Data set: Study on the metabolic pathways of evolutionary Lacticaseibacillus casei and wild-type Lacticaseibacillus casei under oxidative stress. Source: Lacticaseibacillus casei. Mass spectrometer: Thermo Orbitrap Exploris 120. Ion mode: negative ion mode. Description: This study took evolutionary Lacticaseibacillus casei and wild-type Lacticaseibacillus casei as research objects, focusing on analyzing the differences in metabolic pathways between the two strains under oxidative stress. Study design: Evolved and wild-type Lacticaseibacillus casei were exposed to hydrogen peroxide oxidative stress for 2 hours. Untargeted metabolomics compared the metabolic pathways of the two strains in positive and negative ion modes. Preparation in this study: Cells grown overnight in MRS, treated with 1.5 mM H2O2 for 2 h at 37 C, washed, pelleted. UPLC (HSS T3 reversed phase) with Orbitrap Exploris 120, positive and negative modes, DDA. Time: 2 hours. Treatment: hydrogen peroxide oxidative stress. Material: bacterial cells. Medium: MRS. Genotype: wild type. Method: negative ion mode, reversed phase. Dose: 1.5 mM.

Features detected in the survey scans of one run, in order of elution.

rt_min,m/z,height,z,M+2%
6.96,743.605,8.7e5,-,-
6.96,712.646,8.6e5,1,-
6.96,84.939,7.4e5,-,-
6.96,310.842,6.0e5,-,-
6.96,133.924,5.3e5,-,-
6.96,384.935,5.0e5,-,-
6.96,692.579,4.6e5,1,-
6.96,180.973,4.4e5,-,-
6.96,700.609,1.8e6,1,-
6.96,377.164,8.0e5,-,-
6.96,772.541,4.1e5,-,-
6.96,602.483,2.0e6,1,-
6.96,702.617,6.2e5,1,-
6.97,423.327,1.4e6,1,-
6.97,137.892,9.1e5,-,-
6.97,117.919,6.0e5,-,-
6.97,691.583,5.3e5,-,-
6.97,674.587,4.9e5,1,30
6.97,215.033,4.4e5,-,-
6.97,799.598,4.4e5,-,-
6.97,726.626,2.6e6,-,-
6.97,118.927,1.7e6,-,-
6.97,429.195,1.4e6,1,10
6.97,813.611,8.1e5,1,-
6.97,710.631,6.4e5,-,-
6.97,684.615,6.3e5,-,-
6.97,773.538,4.7e5,-,-
6.98,135.895,2.9e6,-,-
6.98,132.900,1.3e6,-,-
6.98,132.868,1.2e6,-,-
6.98,102.957,1.1e6,-,-
6.98,83.931,4.1e5,-,-
6.99,458.093,4.8e5,-,-
7.00,100.927,7.5e5,-,-
7.00,691.512,4.8e5,-,-
7.00,416.151,4.3e5,1,-
7.01,396.225,7.1e5,-,-
7.01,421.245,6.5e5,-,-
7.01,771.518,5.2e5,-,-
7.01,89.024,3.0e6,-,-
7.01,373.198,2.8e6,1,-
7.01,423.260,2.5e6,1,-
7.01,409.244,8.7e5,-,-
7.01,720.376,7.4e5,1,-
7.01,94.809,7.2e5,-,-
7.02,75.009,1.0e6,-,-
7.02,275.151,4.9e5,-,-
7.02,314.835,4.6e5,-,-
7.02,722.506,4.5e5,-,-
7.02,418.245,1.0e6,-,-
7.03,222.841,6.7e5,-,-
7.03,212.911,4.5e5,-,-
7.05,590.452,4.6e5,-,-
7.05,136.863,4.2e5,-,-
7.07,89.024,2.7e6,-,-
7.07,102.932,2.6e6,-,-
7.07,116.921,1.4e6,-,-
7.07,100.929,6.7e5,-,-
7.08,473.306,1.5e6,1,8
7.12,132.868,9.2e5,-,-
7.16,75.009,7.0e5,-,-
7.16,380.317,7.9e5,1,-
7.16,691.368,5.1e5,1,-
7.18,183.934,4.8e5,-,-
7.19,132.868,8.3e5,-,-
7.19,677.352,5.1e5,1,20
7.22,184.916,9.2e5,-,-
7.23,102.932,2.6e6,-,-
7.23,89.024,2.6e6,-,-
7.27,116.921,1.2e6,-,-
7.27,100.930,5.8e5,-,-
7.27,839.530,5.5e5,1,22
7.28,303.200,1.7e6,1,6
7.28,116.932,6.8e5,-,-
7.28,102.932,2.2e6,-,-
7.28,721.503,9.4e5,-,-
7.28,748.522,5.4e5,-,-
7.28,891.561,4.2e5,-,-
7.29,100.938,5.9e5,-,-
7.30,118.918,7.6e5,-,-
7.30,153.869,5.6e5,-,-
7.30,199.805,4.3e5,-,-
7.30,354.829,4.2e5,-,-
7.30,197.808,9.0e5,-,-
7.30,195.811,7.1e5,-,-
7.30,266.152,6.7e5,-,-
7.31,89.024,2.6e6,-,-
7.31,234.820,8.8e5,-,-
7.31,328.904,7.7e5,-,-
7.31,286.841,5.5e5,-,-
7.32,100.939,6.3e5,-,-
7.32,377.273,9.5e5,1,-
7.33,260.916,7.9e5,-,-
7.33,645.326,4.2e5,1,-
7.34,408.847,9.6e5,-,-
7.34,100.929,5.7e5,-,-
7.34,556.778,4.6e5,-,-
7.34,104.929,1.7e6,-,-
7.34,410.842,7.9e5,1,27
7.34,100.930,6.1e5,-,-
7.34,835.534,4.8e5,-,-
7.35,136.895,1.0e6,-,-
7.35,130.940,7.0e5,-,-
7.35,558.773,5.6e5,1,52
7.35,480.757,5.3e5,-,-
7.35,296.870,4.9e5,-,-
7.35,478.762,4.7e5,-,-
7.35,490.786,2.8e6,1,48
7.35,344.851,2.5e6,1,20
7.35,488.791,2.3e6,1,-
7.35,332.827,1.7e6,1,46
7.35,330.831,1.5e6,-,-
7.35,636.722,6.6e5,1,-
7.35,90.934,5.7e5,-,-
7.35,494.779,5.6e5,-,-
7.35,298.865,5.2e5,-,-
7.36,148.919,2.8e6,-,-
7.36,104.929,1.6e6,-,-
7.36,366.785,1.5e6,-,-
7.36,638.717,8.1e5,1,83
7.36,337.862,6.4e5,-,-
7.36,514.715,5.5e5,1,98
7.36,150.935,4.8e5,-,-
7.36,150.916,4.5e5,-,-
7.36,368.780,1.1e6,1,35
7.36,130.940,7.8e5,-,-
7.36,440.785,7.0e5,1,63
7.37,174.864,2.7e6,-,-
7.37,148.939,1.1e6,-,-
7.37,118.933,5.8e5,-,-
7.37,220.849,7.5e5,-,-
7.37,189.932,6.3e5,-,-
7.37,710.393,5.5e5,2,-
7.37,189.851,5.3e5,-,-
7.38,176.859,1.0e6,-,-
7.38,362.875,6.2e5,-,-
7.38,700.323,1.4e6,2,-
7.38,470.818,4.7e5,-,-
7.39,118.927,2.4e6,-,-
7.39,324.882,8.8e5,-,-
7.39,923.507,8.0e5,1,20
7.39,187.942,5.5e5,-,-
7.39,322.887,2.0e6,-,-
7.40,304.914,9.8e5,-,-
7.40,348.812,7.7e5,1,41
7.40,711.400,5.3e5,1,-
7.40,709.328,4.9e5,1,-
7.40,231.932,2.0e6,-,-
7.40,146.961,7.3e5,-,-
7.41,128.035,8.4e5,-,-
7.41,200.881,4.9e5,-,-
7.41,318.817,1.0e6,-,-
7.41,247.886,4.5e5,-,-
7.42,172.830,9.2e5,-,-
7.42,168.836,8.4e5,-,-
7.42,236.858,5.4e5,-,-
7.42,170.833,1.4e6,-,-
7.42,128.035,7.5e5,-,-
7.42,300.806,6.5e5,-,-
7.42,164.927,5.5e5,-,-
7.42,205.840,4.9e5,-,-
7.43,75.009,1.6e6,-,-
7.43,257.857,7.3e5,-,-
7.43,297.153,5.5e5,-,-
7.43,132.900,5.4e5,-,-
7.43,210.821,4.9e5,-,-
7.43,136.892,2.9e6,-,-
7.44,98.939,2.0e6,-,-
7.44,118.933,1.5e6,-,-
7.44,208.825,9.7e5,-,-
7.44,155.866,7.2e5,-,-
7.44,207.837,5.2e5,-,-
7.44,119.035,4.3e5,-,-
7.44,135.895,1.1e6,-,-
7.44,153.869,1.1e6,-,-
7.44,339.200,9.9e5,-,-
7.45,132.923,1.1e6,-,-
7.45,129.019,8.9e5,-,-
7.45,308.750,5.8e5,-,-
7.45,169.834,4.6e5,-,-
7.46,279.767,2.4e6,1,33
7.46,277.770,2.3e6,-,-
7.46,199.851,1.6e6,1,7
7.46,241.793,1.2e6,-,-
7.46,101.024,1.1e6,-,-
7.46,253.794,1.1e6,-,-
7.46,255.791,7.8e5,-,-
7.46,390.747,4.6e5,1,-
7.46,243.791,7.7e5,-,-
7.46,301.728,5.1e5,-,-
7.46,293.741,4.4e5,-,-
7.47,341.719,2.1e6,1,-
7.47,299.776,1.5e6,-,-
7.47,417.705,7.4e5,-,-
7.47,438.686,5.0e5,1,25
7.47,236.817,3.0e6,-,-
7.47,218.853,2.6e6,1,-
7.47,399.702,2.3e6,1,20
7.47,416.704,1.5e6,-,-
7.47,256.846,1.4e6,-,-
7.47,314.785,9.9e5,1,-
7.47,161.914,8.3e5,-,-
7.47,237.817,6.9e5,-,-
7.47,418.704,6.7e5,1,-
7.48,235.820,1.9e6,-,-
7.48,201.859,1.2e6,-,-
7.48,441.644,1.1e6,1,55
7.48,232.826,7.6e5,-,-
7.48,300.776,6.2e5,-,-
7.48,244.849,5.3e5,-,-
7.48,84.991,4.3e5,-,-
7.48,75.009,2.1e6,-,-
7.48,261.851,1.2e6,1,-
7.48,338.761,6.1e5,1,-
7.48,198.865,5.6e5,-,-
7.48,88.004,4.7e5,-,-
7.49,343.716,1.3e6,1,-
7.49,96.970,9.9e5,-,-
7.51,101.024,1.3e6,-,-
7.51,162.983,8.2e5,-,-
7.52,118.933,4.6e5,-,-
7.55,87.009,1.8e6,-,-
7.56,129.056,4.8e5,-,-
7.57,255.822,4.5e5,-,-
7.57,257.819,4.2e5,-,-
7.57,87.009,1.9e6,-,-
7.58,87.009,1.8e6,-,-
7.58,96.960,4.7e5,-,-
7.58,131.035,4.3e5,-,-
7.59,163.897,7.2e5,-,-
7.59,119.908,6.8e5,-,-
7.60,129.936,6.2e5,1,-
7.60,173.926,5.8e5,-,-
7.61,75.009,2.3e6,-,-
7.62,96.960,5.6e5,-,-
7.62,117.019,7.5e5,1,-
7.63,87.009,1.9e6,-,-
7.64,75.009,2.2e6,-,-
7.64,129.056,5.3e5,-,-
7.68,75.009,2.3e6,-,-
7.68,87.009,2.1e6,-,-
7.68,129.056,5.6e5,-,-
7.68,88.004,4.5e5,-,-
7.69,129.056,5.1e5,-,-
7.70,114.934,6.3e5,-,-
7.72,117.929,1.3e6,-,-
7.72,131.035,4.7e5,-,-
7.74,117.929,1.2e6,-,-
7.75,113.024,6.8e5,-,-
7.75,91.004,1.2e6,-,-
7.75,131.035,4.7e5,-,-
7.76,96.960,9.8e5,-,-
7.78,117.929,1.1e6,-,-
7.78,75.009,2.5e6,-,-
7.81,117.019,7.3e5,-,-
7.81,145.931,2.1e6,-,-
7.83,125.873,1.5e6,-,-
7.84,117.019,7.6e5,-,-
7.85,90.028,4.4e5,-,-
7.87,75.009,2.5e6,-,-
7.87,96.960,1.8e6,-,-
7.87,112.986,8.5e5,-,-
7.89,91.004,1.2e6,-,-
7.90,75.009,2.6e6,-,-
7.90,91.004,1.2e6,-,-
7.90,117.019,7.6e5,-,-
7.92,91.004,1.0e6,-,-
7.93,112.986,8.4e5,-,-
7.94,75.009,2.6e6,-,-
7.95,96.960,2.4e6,-,-
7.95,117.019,7.6e5,-,-
7.96,112.986,7.8e5,-,-
7.97,87.009,2.8e6,-,-
7.98,88.988,5.5e5,-,-
7.98,96.960,2.5e6,-,-
